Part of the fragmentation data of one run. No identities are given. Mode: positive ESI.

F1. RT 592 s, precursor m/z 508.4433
133.086 (38.8)
166.094 (40.3)
185.044 (32.6)
188.103 (44.2)
200.945 (34.1)
205.993 (32.6)
210.117 (100.0)
223.110 (45.0)
226.978 (39.6)
232.124 (34.9)
256.265 (69.7)
269.220 (35.7)
269.860 (41.9)
276.143 (35.7)
276.282 (45.7)
284.289 (52.7)
285.294 (34.1)
296.345 (40.3)
306.902 (38.0)
329.184 (34.1)
344.264 (36.4)
424.198 (40.3)
443.934 (41.1)
461.700 (39.6)
488.378 (41.1)
499.363 (42.6)
505.806 (34.9)
506.300 (35.7)

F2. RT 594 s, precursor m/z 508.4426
166.058 (60.8)
175.143 (53.2)
177.116 (78.5)
188.101 (63.3)
212.973 (57.0)
216.138 (49.4)
223.981 (49.4)
232.127 (60.8)
240.024 (49.4)
283.090 (65.9)
284.293 (100.0)
305.190 (55.7)
326.345 (72.2)
327.151 (49.4)
337.127 (54.5)
373.228 (53.2)
373.901 (59.5)
437.229 (57.0)
438.275 (49.4)
441.363 (73.4)
450.794 (65.9)
457.158 (49.4)
485.800 (49.4)
499.359 (57.0)
505.344 (97.5)
506.332 (62.0)
506.372 (65.9)
506.788 (67.1)

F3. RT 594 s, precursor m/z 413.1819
158.966 (6.8)
171.002 (7.0)
177.116 (9.2)
178.086 (8.4)
247.051 (7.0)
288.134 (9.2)
333.232 (6.0)
343.060 (6.0)
343.145 (6.5)
344.254 (100.0)
345.249 (34.2)
346.266 (6.5)
347.987 (6.5)
410.253 (8.2)
410.324 (6.0)
410.470 (22.2)
411.235 (5.0)
411.399 (6.5)
411.478 (17.9)

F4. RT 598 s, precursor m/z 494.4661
108.081 (26.3)
126.087 (28.1)
158.962 (34.1)
173.127 (26.3)
175.114 (27.5)
189.951 (28.1)
226.948 (100.0)
237.113 (26.3)
242.283 (27.5)
249.138 (28.1)
270.273 (31.7)
270.317 (43.7)
288.922 (38.9)
327.212 (27.5)
357.156 (30.5)
368.262 (34.1)
379.291 (26.9)
380.816 (32.3)
395.172 (29.3)
413.265 (43.7)
414.264 (41.3)
425.905 (26.9)
453.299 (26.9)
457.128 (26.9)
457.243 (34.1)
463.780 (26.3)
491.299 (47.3)
492.544 (35.9)

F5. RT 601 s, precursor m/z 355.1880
129.067 (11.9)
132.906 (10.1)
161.126 (10.1)
172.162 (13.0)
226.954 (10.7)
231.092 (10.7)
291.206 (12.1)
295.285 (11.0)
313.286 (12.4)
315.153 (21.7)
332.306 (10.7)
351.948 (10.1)
353.196 (12.7)
353.277 (100.0)

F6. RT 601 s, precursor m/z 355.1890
105.031 (6.6)
109.101 (5.3)
177.124 (5.4)
182.786 (4.9)
187.050 (5.0)
187.083 (6.5)
189.990 (5.8)
191.168 (7.9)
205.194 (5.4)
212.182 (4.9)
215.172 (5.5)
250.151 (5.3)
255.120 (5.4)
270.892 (6.5)
275.133 (5.3)
281.727 (6.7)
288.919 (6.5)
289.908 (5.5)
295.279 (4.9)
298.302 (5.2)
316.161 (5.4)
329.250 (5.7)
331.298 (8.3)
332.330 (5.0)
336.259 (5.3)
353.172 (9.4)
353.279 (100.0)
353.331 (8.9)

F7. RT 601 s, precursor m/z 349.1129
107.101 (68.4)
113.094 (51.3)
121.099 (50.0)
135.119 (69.7)
143.111 (55.3)
147.116 (64.5)
153.020 (51.3)
163.110 (47.4)
163.147 (43.4)
165.068 (46.1)
176.149 (51.3)
177.087 (61.8)
177.156 (46.1)
189.127 (57.9)
211.001 (55.3)
227.177 (55.3)
244.214 (46.1)
269.227 (48.7)
287.045 (57.9)
287.227 (68.4)
308.953 (53.9)
347.150 (46.1)
347.178 (44.7)
347.269 (100.0)

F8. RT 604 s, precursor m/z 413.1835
134.090 (9.5)
149.128 (8.8)
151.073 (8.4)
171.129 (9.5)
190.019 (9.5)
215.262 (10.6)
218.915 (11.1)
226.949 (10.2)
244.060 (10.4)
245.078 (11.5)
289.076 (10.2)
299.267 (11.7)
301.137 (16.3)
320.142 (9.3)
343.005 (11.1)
349.172 (8.4)
371.158 (19.2)
393.303 (8.4)
399.197 (8.8)
410.265 (10.8)
410.365 (9.9)
410.467 (100.0)
410.737 (9.0)
411.237 (10.2)
411.269 (10.4)
411.304 (9.5)
411.470 (68.0)
413.188 (8.8)

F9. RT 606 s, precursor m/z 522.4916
130.156 (100.0)
139.141 (34.7)
184.885 (57.0)
219.138 (29.7)
226.953 (35.5)
229.132 (28.9)
240.267 (34.7)
270.339 (44.6)
281.057 (44.6)
283.260 (30.6)
298.348 (29.7)
335.203 (38.0)
337.166 (29.7)
351.249 (33.9)
364.932 (34.7)
387.147 (36.4)
406.842 (34.7)
423.165 (29.7)
437.429 (30.6)
439.154 (31.4)
448.317 (76.0)
453.247 (38.0)
480.293 (33.1)
481.820 (41.3)
519.335 (39.7)
519.554 (28.1)
520.228 (32.2)
520.583 (52.9)

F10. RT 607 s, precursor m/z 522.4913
133.108 (49.1)
188.104 (35.7)
208.028 (33.0)
215.052 (53.6)
216.926 (35.7)
224.091 (34.8)
249.229 (33.0)
268.293 (41.1)
280.265 (54.4)
281.048 (36.6)
287.135 (45.5)
299.063 (49.1)
340.349 (49.1)
345.826 (42.0)
388.841 (33.9)
407.220 (38.4)
435.240 (37.5)
448.315 (60.7)
449.320 (100.0)
456.919 (48.2)
476.408 (37.5)
487.767 (40.2)
503.312 (33.0)
515.430 (33.9)
519.304 (36.6)
519.559 (41.1)
520.175 (33.9)
520.567 (58.9)

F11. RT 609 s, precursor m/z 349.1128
89.918 (55.9)
96.937 (40.5)
105.080 (43.2)
111.086 (40.5)
119.096 (64.9)
123.127 (100.0)
133.114 (52.2)
145.115 (69.3)
147.130 (42.3)
155.124 (40.5)
159.129 (81.0)
161.116 (48.6)
193.120 (44.1)
193.189 (39.6)
201.144 (42.3)
203.203 (50.4)
208.152 (63.0)
211.175 (49.5)
228.180 (45.0)
255.203 (43.2)
281.217 (45.0)
294.226 (59.4)
295.232 (42.3)
318.199 (54.0)
333.299 (50.4)
347.162 (64.9)
347.269 (42.3)
347.321 (52.2)

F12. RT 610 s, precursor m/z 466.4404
109.129 (89.2)
142.089 (83.1)
148.147 (53.9)
149.061 (63.1)
149.159 (63.1)
163.181 (60.0)
172.158 (76.9)
227.010 (72.3)
262.981 (67.7)
266.020 (70.8)
271.222 (100.0)
375.285 (58.4)
397.403 (58.4)
425.358 (67.7)
427.380 (66.2)
447.355 (69.2)
458.285 (55.4)
462.457 (73.8)
463.381 (64.6)
463.884 (76.9)
464.445 (90.8)

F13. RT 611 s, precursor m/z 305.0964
90.995 (70.2)
173.139 (77.2)
177.163 (63.2)
209.017 (82.5)
220.039 (82.5)
231.136 (100.0)
259.030 (68.4)
262.285 (87.7)
289.121 (85.9)
303.163 (52.6)
303.286 (70.2)

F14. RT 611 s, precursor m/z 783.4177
227.002 (2.9)
281.249 (2.1)
301.207 (4.2)
393.382 (100.0)
394.385 (25.6)
395.389 (4.1)
413.353 (40.6)
414.359 (12.5)
415.370 (2.0)

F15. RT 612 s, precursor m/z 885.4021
227.000 (6.8)
413.354 (42.7)
414.358 (12.4)
415.362 (2.8)
431.001 (3.2)
492.659 (2.5)
494.672 (42.6)
495.405 (100.0)
495.673 (16.4)
496.408 (31.1)
497.413 (6.2)
498.348 (2.5)
499.008 (4.3)
499.356 (2.1)
513.431 (2.5)
591.385 (2.8)

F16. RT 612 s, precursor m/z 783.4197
130.017 (2.2)
171.039 (3.0)
189.061 (2.5)
255.181 (3.3)
257.016 (2.0)
281.228 (2.5)
285.225 (2.1)
301.205 (4.5)
323.103 (2.0)
327.201 (2.1)
393.380 (100.0)
393.460 (2.4)
394.383 (28.4)
394.436 (2.7)
395.184 (2.2)
395.392 (4.7)
397.370 (3.0)
399.332 (2.1)
402.428 (2.3)
410.359 (2.3)
413.354 (54.5)
414.358 (21.9)
415.365 (3.7)
431.361 (2.0)
465.353 (2.4)
781.670 (3.8)

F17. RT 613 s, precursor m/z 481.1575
149.038 (2.3)
171.024 (2.7)
181.109 (2.2)
187.070 (2.8)
189.047 (4.0)
301.171 (7.6)
363.371 (3.0)
413.310 (100.0)
413.392 (2.2)
414.312 (50.8)
415.316 (5.8)
431.320 (3.2)
439.258 (2.9)
479.375 (3.0)
479.419 (2.3)

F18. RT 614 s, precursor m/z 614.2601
145.121 (22.6)
149.057 (25.2)
185.186 (23.9)
226.973 (100.0)
235.050 (27.0)
249.065 (33.6)
260.092 (23.5)
263.080 (52.2)
265.058 (21.7)
266.069 (23.9)
289.113 (23.9)
301.027 (38.0)
303.023 (37.6)
316.160 (40.3)
326.658 (25.7)
327.016 (32.3)
337.053 (32.3)
345.027 (83.6)
347.017 (32.7)
364.226 (22.6)
373.225 (21.7)
429.268 (25.7)
458.189 (24.8)
459.155 (27.9)
558.375 (41.6)
559.379 (56.2)
569.300 (26.5)
611.461 (23.5)

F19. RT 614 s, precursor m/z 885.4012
158.981 (10.6)
226.975 (59.4)
227.150 (8.6)
291.252 (8.8)
341.298 (9.3)
346.250 (9.5)
362.961 (32.7)
381.130 (10.6)
411.465 (9.1)
413.309 (73.7)
414.313 (29.8)
430.959 (29.6)
493.372 (13.0)
493.410 (11.2)
494.387 (13.0)
495.256 (8.6)
495.350 (100.0)
496.356 (27.2)
498.373 (8.8)
498.952 (22.9)
549.311 (14.4)
591.317 (16.1)
609.323 (10.4)
610.333 (19.4)
815.600 (11.0)
845.714 (9.1)
882.638 (14.4)
883.682 (13.3)

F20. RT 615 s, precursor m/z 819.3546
158.984 (4.3)
184.091 (2.8)
189.035 (2.7)
197.999 (3.3)
217.074 (3.0)
222.152 (3.1)
226.972 (9.1)
294.974 (5.1)
295.054 (3.3)
301.168 (5.2)
315.193 (5.1)
412.200 (3.0)
413.310 (40.6)
414.314 (10.2)
415.317 (5.6)
422.064 (3.0)
425.316 (4.0)
426.308 (4.4)
427.323 (33.7)
428.332 (5.7)
428.400 (3.0)
429.285 (100.0)
430.288 (25.9)
430.959 (7.1)
431.286 (23.7)
432.283 (3.6)
815.602 (4.1)
816.612 (9.6)

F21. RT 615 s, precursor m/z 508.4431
102.100 (56.3)
122.108 (52.9)
158.167 (46.0)
188.117 (59.8)
211.195 (46.0)
216.939 (50.6)
226.976 (50.6)
231.024 (51.7)
232.190 (48.3)
247.172 (50.6)
254.176 (58.6)
256.292 (96.5)
258.291 (54.0)
259.159 (58.6)
271.301 (57.5)
284.325 (42.5)
306.932 (100.0)
371.193 (47.1)
397.126 (47.1)
437.280 (41.4)
437.309 (51.7)
439.329 (51.7)
441.388 (60.9)
471.380 (42.5)
502.351 (51.7)
506.317 (50.6)
506.586 (47.1)
506.618 (73.6)

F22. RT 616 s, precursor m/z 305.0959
135.130 (32.1)
138.114 (26.5)
158.975 (19.3)
174.218 (29.8)
222.015 (24.9)
240.921 (21.0)
267.935 (30.9)
283.925 (36.5)
303.141 (24.3)
303.170 (100.0)
303.206 (24.3)

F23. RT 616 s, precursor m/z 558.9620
146.120 (44.2)
165.139 (51.2)
171.115 (59.3)
172.118 (58.2)
173.095 (100.0)
232.195 (47.7)
259.290 (50.0)
286.985 (52.3)
305.241 (51.2)
360.365 (54.7)
378.950 (45.4)
393.244 (48.8)
413.320 (50.0)
413.680 (54.7)
414.308 (58.2)
420.936 (79.1)
446.843 (44.2)
449.379 (46.5)
471.250 (43.0)
487.395 (44.2)
489.470 (58.2)
493.401 (43.0)
509.518 (43.0)
511.388 (43.0)
517.288 (45.4)
518.308 (44.2)
556.486 (58.2)
557.394 (61.7)

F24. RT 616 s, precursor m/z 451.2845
158.974 (4.0)
181.106 (3.5)
189.065 (2.9)
252.899 (3.0)
301.173 (4.7)
305.199 (3.7)
307.173 (3.9)
338.195 (3.7)
371.231 (3.7)
382.343 (2.7)
383.067 (3.2)
395.434 (3.2)
405.056 (4.9)
413.243 (3.2)
413.309 (100.0)
413.763 (2.1)
414.314 (11.7)
417.412 (2.9)
419.349 (2.9)
421.385 (4.6)
432.318 (2.5)
435.392 (3.2)
436.397 (3.6)
448.320 (3.3)
449.237 (3.4)
449.298 (3.2)
449.341 (3.8)
449.396 (2.8)

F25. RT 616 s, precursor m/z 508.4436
122.112 (59.6)
149.152 (41.5)
172.139 (57.4)
200.977 (40.4)
226.976 (57.4)
242.195 (44.7)
256.291 (96.8)
258.185 (59.6)
259.152 (63.8)
269.210 (42.6)
284.322 (68.1)
285.327 (44.7)
298.114 (59.6)
306.926 (47.9)
334.109 (39.4)
341.269 (41.5)
343.161 (45.7)
358.818 (42.6)
371.201 (44.7)
373.300 (44.7)
414.802 (39.4)
437.268 (100.0)
464.406 (40.4)
475.367 (48.9)
489.391 (44.7)
505.358 (42.6)
506.371 (79.8)
506.587 (42.6)

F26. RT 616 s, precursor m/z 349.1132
105.078 (38.1)
110.080 (36.3)
117.081 (43.4)
129.083 (38.9)
133.118 (32.7)
135.093 (54.0)
143.092 (35.4)
156.111 (41.6)
157.114 (34.5)
159.127 (38.9)
161.123 (40.7)
171.136 (38.1)
172.139 (37.2)
173.157 (47.8)
175.136 (92.9)
183.131 (32.7)
197.159 (37.2)
213.146 (100.0)
215.204 (37.2)
239.200 (33.6)
255.237 (61.1)
258.966 (45.1)
322.253 (34.5)
324.963 (40.7)
333.280 (38.1)
346.194 (46.9)
347.202 (45.1)
347.298 (37.2)

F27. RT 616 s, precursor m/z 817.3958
121.005 (10.0)
153.110 (9.7)
158.980 (14.6)
212.098 (8.4)
226.977 (22.0)
248.108 (8.3)
255.068 (11.8)
259.953 (9.7)
301.172 (17.3)
315.194 (8.1)
317.959 (8.1)
362.957 (10.9)
413.308 (100.0)
414.311 (40.0)
415.316 (22.3)
425.307 (22.9)
427.325 (55.9)
428.331 (35.7)
429.285 (43.3)
430.293 (10.7)
440.401 (7.9)
455.372 (8.6)
477.375 (9.3)
478.391 (7.6)
482.421 (7.3)
799.292 (8.7)
814.667 (17.9)
815.614 (32.1)

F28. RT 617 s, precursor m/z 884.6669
226.979 (61.6)
243.960 (51.7)
266.995 (31.8)
294.972 (43.0)
309.182 (31.8)
327.259 (29.8)
336.952 (33.8)
339.331 (31.8)
381.340 (30.5)
397.934 (31.8)
413.313 (100.0)
413.384 (33.8)
414.315 (50.3)
427.337 (68.2)
440.264 (37.7)
465.333 (33.8)
469.342 (29.8)
492.862 (39.7)
493.407 (45.7)
494.363 (53.0)
497.480 (31.1)
531.293 (41.7)
675.563 (31.8)
700.960 (31.1)
751.614 (38.4)
799.601 (35.8)
815.601 (39.7)
881.642 (37.7)

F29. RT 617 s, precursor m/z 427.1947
109.099 (12.9)
127.112 (9.7)
144.085 (13.1)
158.967 (17.0)
173.134 (10.3)
177.171 (9.9)
195.996 (8.6)
212.088 (7.8)
224.046 (9.3)
226.949 (100.0)
238.943 (8.2)
285.186 (9.3)
288.912 (12.3)
289.900 (8.0)
291.053 (8.2)
294.936 (10.5)
315.149 (12.3)
357.139 (8.2)
368.312 (11.6)
369.232 (8.2)
381.873 (7.8)
393.055 (9.7)
411.354 (7.8)
413.269 (8.2)
421.444 (8.0)
424.482 (12.0)
425.257 (34.6)
425.490 (11.2)

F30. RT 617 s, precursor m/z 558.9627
134.007 (43.1)
165.164 (40.5)
173.077 (100.0)
187.150 (43.1)
188.134 (40.5)
200.952 (67.2)
216.923 (35.3)
252.962 (35.3)
253.067 (36.2)
279.130 (37.1)
283.261 (49.1)
284.907 (42.2)
287.192 (40.5)
300.956 (34.5)
306.895 (35.3)
325.052 (38.8)
333.174 (36.2)
361.175 (38.8)
377.093 (39.6)
377.213 (38.8)
491.262 (39.6)
516.510 (56.9)
528.193 (37.9)
529.300 (34.5)
555.434 (35.3)
557.107 (34.5)
557.347 (46.5)
557.448 (35.3)

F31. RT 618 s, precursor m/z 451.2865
143.094 (11.2)
156.069 (7.3)
201.163 (6.7)
226.951 (5.5)
227.167 (6.2)
237.003 (8.9)
265.089 (8.2)
282.113 (8.9)
317.889 (8.0)
327.230 (9.2)
335.277 (7.8)
369.305 (6.4)
371.159 (8.7)
381.289 (4.3)
393.303 (7.6)
403.338 (6.2)
413.262 (100.0)
414.265 (15.1)
419.196 (6.9)
448.284 (7.4)
448.767 (6.0)
449.210 (4.8)
449.248 (5.7)

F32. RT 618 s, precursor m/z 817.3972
167.036 (8.9)
170.999 (7.1)
226.949 (7.6)
255.182 (7.5)
271.110 (8.3)
271.195 (7.3)
273.175 (7.0)
301.138 (17.4)
307.296 (8.1)
311.921 (8.1)
336.918 (7.1)
345.013 (7.5)
362.926 (8.0)
365.857 (7.6)
413.265 (100.0)
414.266 (28.9)
415.270 (11.0)
427.278 (56.6)
429.239 (7.5)
477.346 (7.1)
494.562 (9.4)
529.350 (8.0)
657.850 (7.1)
758.420 (7.5)
759.538 (9.1)
814.524 (11.0)
814.569 (12.2)
815.506 (45.5)

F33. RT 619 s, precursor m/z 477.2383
82.964 (24.8)
107.047 (18.6)
119.081 (21.4)
183.113 (19.0)
187.150 (27.6)
191.110 (21.4)
204.977 (18.1)
228.233 (21.9)
233.074 (21.4)
257.141 (23.3)
270.976 (20.9)
280.271 (20.0)
412.041 (20.5)
413.262 (50.4)
419.319 (22.4)
421.309 (34.3)
435.319 (21.4)
439.282 (22.9)
441.259 (22.9)
445.281 (30.5)
449.300 (100.0)
450.300 (68.6)
451.292 (19.5)
459.267 (26.2)
459.402 (20.5)
474.105 (21.4)
475.097 (40.0)
475.328 (40.9)

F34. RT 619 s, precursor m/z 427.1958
109.103 (26.0)
158.951 (25.4)
162.990 (19.8)
226.948 (100.0)
259.072 (22.0)
301.141 (19.2)
311.299 (24.3)
313.836 (23.2)
315.163 (20.9)
341.143 (22.0)
362.915 (23.2)
364.857 (23.7)
378.014 (27.1)
424.263 (31.1)
424.478 (22.6)
424.784 (24.9)
425.262 (35.6)
425.328 (17.5)
425.486 (19.8)
427.201 (22.0)

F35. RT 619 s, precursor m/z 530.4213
119.086 (100.0)
120.985 (66.0)
130.161 (84.9)
138.104 (71.7)
198.993 (67.9)
219.180 (100.0)
226.948 (69.8)
237.178 (67.9)
268.199 (67.9)
273.211 (84.9)
306.895 (94.4)
310.977 (69.8)
319.160 (92.5)
334.982 (77.4)
347.123 (94.4)
362.914 (66.0)
363.152 (83.0)
363.937 (79.3)
364.249 (66.0)
463.257 (96.2)
491.170 (81.1)
491.293 (83.0)
498.850 (86.8)
502.872 (73.6)
527.164 (69.8)
527.365 (69.8)
528.308 (67.9)
528.542 (77.4)

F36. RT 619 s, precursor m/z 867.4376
134.997 (12.1)
158.965 (9.4)
236.926 (9.2)
241.061 (10.0)
301.153 (10.4)
331.259 (10.0)
413.264 (12.5)
414.273 (8.6)
430.913 (11.7)
449.303 (20.9)
450.305 (9.4)
459.322 (8.4)
466.533 (11.9)
477.328 (100.0)
477.393 (15.4)
478.331 (32.2)
479.339 (11.1)
480.372 (8.4)
480.544 (23.4)
482.315 (8.8)
557.147 (9.0)
566.997 (10.0)
634.929 (8.6)
852.763 (10.4)
863.459 (11.3)
865.390 (9.0)
865.549 (12.3)
865.625 (12.1)

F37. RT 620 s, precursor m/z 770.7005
158.962 (57.0)
190.165 (24.9)
226.948 (100.0)
230.925 (27.0)
301.131 (21.2)
309.183 (21.8)
362.922 (30.1)
366.901 (21.8)
409.138 (32.6)
413.264 (21.2)
414.263 (45.1)
425.146 (28.5)
425.281 (21.8)
427.274 (33.2)
430.915 (35.7)
455.335 (23.8)
464.857 (25.9)
498.900 (42.5)
500.931 (29.5)
551.363 (24.4)
566.885 (47.7)
634.869 (45.6)
702.865 (26.4)
749.559 (22.3)
766.531 (32.6)
767.142 (30.1)
767.611 (35.7)
768.598 (34.2)

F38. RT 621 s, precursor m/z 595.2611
93.860 (78.2)
132.989 (80.0)
158.964 (100.0)
184.884 (69.1)
185.881 (83.7)
198.977 (76.4)
201.082 (70.9)
226.963 (94.6)
252.972 (69.1)
286.142 (81.8)
310.300 (74.6)
338.942 (67.3)
355.068 (80.0)
359.046 (87.3)
413.274 (80.0)
420.873 (76.4)
461.842 (72.7)
464.505 (69.1)
507.340 (69.1)
511.787 (89.1)
525.275 (92.7)
526.299 (80.0)
527.302 (76.4)
531.234 (70.9)
554.455 (69.1)
591.512 (80.0)
592.420 (94.6)
592.901 (89.1)

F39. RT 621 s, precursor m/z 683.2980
120.054 (93.1)
129.986 (86.2)
145.016 (82.7)
158.964 (74.1)
190.983 (70.7)
205.080 (74.1)
212.106 (74.1)
241.092 (74.1)
255.237 (75.9)
260.882 (74.1)
280.218 (100.0)
283.228 (72.4)
289.125 (79.3)
296.089 (72.4)
320.858 (84.5)
325.968 (74.1)
341.202 (75.9)
355.008 (74.1)
383.255 (75.9)
390.244 (74.1)
391.215 (75.9)
450.288 (75.9)
472.235 (75.9)
491.351 (86.2)
601.279 (81.0)
613.352 (70.7)
658.439 (75.9)
681.414 (98.3)

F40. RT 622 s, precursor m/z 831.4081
158.957 (4.6)
173.072 (3.7)
209.038 (3.6)
226.950 (11.5)
265.964 (4.6)
286.944 (3.7)
301.132 (5.2)
320.867 (4.1)
362.918 (4.5)
413.268 (18.1)
414.260 (4.6)
414.313 (4.0)
425.260 (6.6)
427.219 (5.5)
427.281 (100.0)
428.286 (19.1)
429.244 (6.6)
429.286 (6.9)
435.969 (3.7)
439.280 (12.8)
440.287 (4.5)
441.297 (12.8)
443.252 (7.3)
479.948 (3.7)
631.838 (3.7)
668.626 (3.8)
694.479 (3.6)
829.506 (5.7)

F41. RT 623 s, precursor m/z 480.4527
105.068 (27.1)
149.058 (33.8)
159.039 (29.1)
187.077 (30.4)
193.118 (27.8)
226.128 (41.7)
243.133 (35.8)
265.953 (28.5)
265.979 (35.1)
299.203 (39.7)
319.140 (33.8)
389.856 (45.0)
399.242 (32.4)
413.265 (100.0)
414.266 (31.8)
437.344 (28.5)
439.269 (96.6)
440.283 (66.2)
441.297 (91.4)
442.291 (56.3)
449.305 (68.2)
451.302 (42.4)
460.356 (29.1)
464.438 (27.8)
477.330 (63.6)
477.503 (64.2)
478.290 (29.8)
478.339 (62.9)

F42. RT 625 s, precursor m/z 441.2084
121.096 (15.3)
150.128 (23.3)
167.029 (17.8)
217.099 (15.3)
226.950 (33.5)
245.097 (19.1)
275.102 (16.9)
290.042 (16.9)
303.888 (15.7)
305.273 (16.9)
306.901 (14.4)
326.914 (15.3)
327.259 (14.8)
367.313 (15.7)
371.163 (19.1)
372.163 (13.6)
403.287 (22.5)
403.859 (19.1)
406.390 (17.4)
423.084 (19.1)
438.236 (30.1)
438.493 (19.5)
438.803 (20.3)
439.139 (17.8)
439.215 (14.8)
439.282 (100.0)
439.509 (27.6)

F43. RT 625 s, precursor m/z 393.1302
129.053 (10.9)
149.021 (100.0)
158.961 (16.6)
243.946 (16.3)
257.071 (10.9)
269.213 (10.9)
275.106 (11.7)
279.160 (11.2)
315.155 (12.0)
330.311 (12.3)
349.269 (11.5)
349.325 (10.0)
362.179 (11.5)
371.144 (11.2)
391.201 (13.2)
391.235 (11.7)
391.315 (15.8)
391.392 (10.6)

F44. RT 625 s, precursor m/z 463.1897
149.029 (64.5)
149.131 (60.5)
158.962 (51.3)
161.083 (50.0)
165.090 (52.6)
203.871 (57.9)
215.131 (72.4)
219.103 (61.8)
227.956 (48.7)
246.185 (67.1)
247.067 (67.1)
254.138 (61.8)
258.906 (60.5)
259.149 (56.6)
275.162 (68.4)
312.287 (47.4)
346.893 (47.4)
381.177 (59.2)
394.208 (86.9)
399.269 (48.7)
403.355 (50.0)
418.415 (78.9)
430.298 (55.3)
452.363 (48.7)
460.316 (56.6)
461.243 (50.0)
461.329 (100.0)
463.194 (55.3)

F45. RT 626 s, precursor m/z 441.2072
146.080 (7.6)
210.114 (10.8)
215.084 (7.5)
226.944 (7.1)
262.891 (8.0)
272.179 (9.7)
299.161 (6.6)
304.974 (6.8)
307.234 (9.9)
315.168 (10.9)
339.180 (6.9)
340.225 (9.0)
371.159 (30.5)
376.827 (6.8)
385.349 (11.8)
386.808 (7.1)
410.245 (9.4)
411.290 (7.6)
412.179 (7.1)
421.849 (8.2)
424.284 (6.9)
424.317 (7.3)
438.233 (18.1)
438.305 (8.2)
439.145 (8.7)
439.281 (100.0)
439.489 (8.5)
441.203 (8.5)

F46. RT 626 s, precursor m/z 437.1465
99.046 (47.5)
135.118 (47.5)
149.023 (84.6)
150.024 (39.2)
151.029 (41.3)
163.145 (44.3)
167.006 (39.2)
167.029 (56.7)
189.951 (42.3)
197.993 (57.8)
217.190 (48.5)
220.998 (58.8)
225.126 (41.3)
252.871 (100.0)
280.162 (41.3)
299.199 (57.8)
301.143 (42.3)
301.171 (44.3)
309.085 (50.6)
320.894 (43.3)
351.999 (46.4)
352.280 (40.2)
371.158 (53.6)
381.329 (42.3)
434.299 (53.6)
434.734 (40.2)
435.217 (76.3)
435.292 (45.4)

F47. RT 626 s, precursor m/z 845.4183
218.927 (9.0)
226.946 (36.1)
265.963 (9.2)
269.226 (10.9)
270.976 (8.6)
288.188 (12.3)
362.928 (14.8)
427.277 (100.0)
428.284 (51.6)
429.234 (8.8)
439.275 (40.0)
440.284 (13.8)
441.298 (86.0)
441.382 (10.7)
442.298 (31.6)
443.254 (14.8)
445.273 (9.6)
447.915 (8.6)
456.842 (10.7)
460.329 (9.0)
465.217 (9.0)
618.754 (9.6)
621.787 (9.9)
745.484 (10.1)
783.509 (9.0)
786.597 (9.6)
842.539 (8.8)
843.512 (15.4)

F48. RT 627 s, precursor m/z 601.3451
152.152 (58.2)
173.150 (57.3)
185.111 (36.4)
193.151 (35.5)
226.948 (100.0)
238.126 (42.7)
243.930 (42.7)
265.952 (38.2)
267.108 (50.0)
267.248 (37.3)
279.227 (35.5)
336.364 (48.2)
351.258 (52.7)
362.923 (64.5)
362.955 (38.2)
366.908 (40.9)
369.241 (39.1)
401.272 (43.6)
498.909 (47.3)
500.399 (50.0)
532.303 (43.6)
537.877 (37.3)
560.374 (39.1)
598.398 (38.2)
598.871 (40.0)
599.346 (68.2)
599.528 (39.1)
599.702 (40.0)

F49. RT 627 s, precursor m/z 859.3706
226.947 (38.1)
227.950 (7.9)
256.163 (7.6)
288.192 (7.4)
301.143 (9.6)
315.167 (7.6)
332.924 (8.1)
341.217 (8.1)
345.912 (8.4)
357.201 (9.1)
362.936 (10.5)
379.914 (11.9)
427.278 (14.5)
439.283 (22.7)
440.277 (17.5)
441.295 (100.0)
442.298 (34.1)
443.254 (11.0)
443.299 (13.0)
444.300 (7.7)
453.333 (7.9)
455.288 (9.9)
466.522 (17.0)
487.249 (8.4)
541.849 (8.2)
548.423 (8.1)
559.348 (8.6)
855.585 (9.1)

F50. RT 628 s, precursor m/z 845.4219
158.964 (7.8)
226.948 (16.8)
228.952 (5.1)
242.928 (5.7)
260.891 (5.1)
270.969 (5.2)
315.149 (5.7)
362.927 (9.0)
381.006 (5.1)
427.279 (98.4)
428.280 (28.9)
429.286 (8.1)
429.390 (5.5)
436.948 (6.3)
437.281 (5.5)
439.280 (23.6)
440.289 (10.9)
441.295 (100.0)
442.301 (59.9)
445.256 (6.0)
459.311 (6.0)
459.352 (5.3)
479.274 (5.2)
483.251 (5.2)
665.944 (5.5)
712.482 (6.1)
842.677 (6.1)
843.508 (9.5)

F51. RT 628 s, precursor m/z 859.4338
129.984 (5.2)
135.083 (5.2)
158.961 (4.8)
226.950 (14.7)
227.077 (4.7)
227.950 (5.2)
243.939 (5.8)
256.966 (4.6)
262.817 (5.7)
265.958 (5.0)
288.925 (4.9)
315.151 (4.9)
353.259 (4.7)
388.853 (4.9)
430.920 (12.4)
439.279 (23.5)
440.281 (11.7)
441.294 (100.0)
442.299 (42.9)
443.297 (15.1)
455.267 (5.9)
455.322 (7.8)
466.534 (14.6)
469.290 (7.0)
491.346 (5.2)
545.179 (4.7)
585.853 (4.7)
661.428 (4.8)

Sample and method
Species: Cyanobacteria
Mass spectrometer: maXis
Preparation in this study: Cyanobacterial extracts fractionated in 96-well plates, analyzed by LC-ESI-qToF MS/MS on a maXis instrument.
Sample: method: LC-ESI-qToF MS/MS, maXis
Project: Cyanobacteria
Accession: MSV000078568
